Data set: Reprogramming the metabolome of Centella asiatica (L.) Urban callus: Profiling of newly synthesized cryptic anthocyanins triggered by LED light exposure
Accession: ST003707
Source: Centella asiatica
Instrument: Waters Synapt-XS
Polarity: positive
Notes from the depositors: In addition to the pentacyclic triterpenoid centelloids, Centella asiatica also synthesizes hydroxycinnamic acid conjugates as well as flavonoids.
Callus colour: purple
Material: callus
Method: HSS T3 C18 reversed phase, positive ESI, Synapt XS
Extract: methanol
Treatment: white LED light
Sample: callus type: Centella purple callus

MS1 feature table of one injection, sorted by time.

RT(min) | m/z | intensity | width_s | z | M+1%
5.77 | 213.139 | 6.5e2 | 7 | - | -
5.78 | 392.148 | 4.1e2 | 3 | - | -
5.79 | 167.131 | 4.8e2 | 7 | - | -
5.79 | 280.117 | 2.9e2 | 6 | - | -
5.81 | 295.154 | 4.7e2 | 2 | - | -
5.83 | 392.149 | 3.0e2 | 7 | - | -
5.83 | 295.150 | 7.6e2 | 1 | - | -
5.84 | 158.973 | 4.3e2 | 44 | - | -
5.85 | 280.119 | 2.4e2 | 2 | - | -
5.85 | 426.237 | 4.1e2 | 3 | - | -
5.85 | 397.113 | 2.7e2 | 3 | - | -
5.86 | 350.198 | 6.5e2 | 7 | 1 | 31
5.87 | 350.198 | 6.5e2 | 7 | - | -
5.88 | 191.006 | 2.8e2 | 3 | - | -
5.89 | 224.145 | 4.3e2 | 27 | - | -
5.89 | 426.230 | 4.2e2 | 5 | - | -
5.89 | 296.153 | 2.8e2 | 6 | - | -
5.90 | 194.134 | 2.6e2 | 9 | - | -
5.92 | 295.148 | 6.2e2 | 1 | - | -
5.92 | 280.117 | 3.1e2 | 1 | - | -
5.95 | 350.192 | 2.8e2 | 2 | - | -
5.97 | 302.174 | 2.2e2 | 7 | - | -
5.98 | 280.113 | 2.2e2 | 3 | - | -
5.99 | 262.147 | 6.2e2 | 7 | - | -
6.00 | 191.008 | 3.4e2 | 13 | - | -
6.03 | 187.140 | 2.4e2 | 9 | - | -
6.05 | 262.143 | 3.6e2 | 2 | - | -
6.07 | 191.007 | 2.7e2 | 2 | - | -
6.08 | 171.166 | 2.8e2 | 2 | - | -
6.12 | 358.145 | 3.3e2 | 8 | - | -
6.13 | 231.067 | 2.2e2 | 2 | - | -
6.15 | 358.139 | 3.2e2 | 3 | - | -
6.17 | 339.192 | 3.8e2 | 7 | - | -
6.19 | 249.081 | 2.5e2 | 2 | - | -
6.20 | 224.145 | 3.9e2 | 11 | - | -
6.20 | 347.100 | 2.4e2 | 3 | - | -
6.21 | 231.068 | 7.3e2 | 8 | - | -
6.22 | 231.070 | 6.0e2 | 2 | - | -
6.22 | 332.132 | 2.8e2 | 3 | - | -
6.22 | 291.128 | 2.2e2 | 4 | - | -
6.22 | 280.117 | 3.7e2 | 6 | - | -
6.22 | 249.078 | 3.2e2 | 6 | - | -
6.23 | 300.111 | 3.7e2 | 6 | - | -
6.25 | 382.222 | 2.9e2 | 3 | - | -
6.26 | 301.129 | 2.5e2 | 7 | - | -
6.26 | 347.104 | 2.6e2 | 2 | - | -
6.27 | 347.096 | 2.4e2 | 3 | - | -
6.28 | 332.128 | 2.2e2 | 2 | - | -
6.31 | 224.148 | 2.9e2 | 4 | - | -
6.32 | 194.133 | 2.3e2 | 18 | - | -
6.34 | 158.015 | 4.0e2 | 22 | - | -
6.34 | 191.007 | 2.9e2 | 10 | - | -
6.35 | 158.974 | 4.0e2 | 3 | - | -
6.35 | 224.144 | 3.5e2 | 3 | - | -
6.36 | 280.119 | 2.5e2 | 3 | - | -
6.39 | 326.164 | 2.2e2 | 1 | - | -
6.40 | 200.004 | 5.6e2 | 73 | - | -
6.40 | 158.973 | 5.4e2 | 10 | - | -
6.40 | 224.145 | 4.0e2 | 32 | - | -
6.40 | 191.009 | 2.6e2 | 1 | - | -
6.41 | 280.116 | 3.0e2 | 5 | - | -
6.45 | 194.132 | 2.7e2 | 6 | - | -
6.46 | 227.157 | 5.9e2 | 6 | - | -
6.47 | 191.008 | 3.0e2 | 13 | - | -
6.47 | 209.145 | 2.8e2 | 4 | - | -
6.47 | 171.162 | 3.8e2 | 8 | - | -
6.50 | 280.119 | 3.5e2 | 3 | - | -
6.50 | 187.141 | 2.4e2 | 24 | - | -
6.50 | 354.308 | 2.2e2 | 2 | - | -
6.51 | 404.146 | 2.4e2 | 2 | - | -
6.52 | 194.132 | 2.4e2 | 10 | - | -
6.53 | 375.120 | 4.1e2 | 3 | - | -
6.53 | 280.116 | 2.6e2 | 3 | - | -
6.53 | 397.104 | 2.5e2 | 8 | - | -
6.54 | 404.148 | 2.5e2 | 7 | - | -
6.55 | 354.314 | 2.5e2 | 3 | - | -
6.55 | 200.006 | 3.8e2 | 4 | - | -
6.56 | 396.180 | 3.1e2 | 8 | - | -
6.56 | 303.175 | 2.3e2 | 5 | - | -
6.57 | 401.135 | 5.7e2 | 4 | 1 | 18
6.57 | 379.128 | 5.3e2 | 3 | 1 | 31
6.57 | 375.123 | 3.3e2 | 4 | - | -
6.57 | 263.150 | 3.0e2 | 3 | - | -
6.57 | 419.182 | 2.3e2 | 2 | - | -
6.58 | 195.131 | 2.7e2 | 2 | - | -
6.59 | 213.139 | 6.8e2 | 5 | - | -
6.60 | 419.186 | 2.5e2 | 3 | - | -
6.60 | 196.085 | 2.3e2 | 3 | - | -
6.60 | 403.116 | 3.1e2 | 6 | - | -
6.61 | 177.069 | 7.2e2 | 6 | - | -
6.61 | 398.160 | 4.7e2 | 11 | - | -
6.61 | 158.015 | 3.6e2 | 22 | - | -
6.61 | 354.309 | 2.2e2 | 6 | - | -
6.61 | 374.172 | 3.0e2 | 4 | - | -
6.62 | 213.143 | 4.5e2 | 2 | - | -
6.62 | 365.148 | 4.0e2 | 5 | - | -
6.63 | 163.089 | 2.2e2 | 4 | - | -
6.63 | 375.121 | 2.5e2 | 2 | - | -
6.63 | 360.193 | 3.4e2 | 3 | - | -
6.66 | 365.144 | 2.1e2 | 3 | - | -
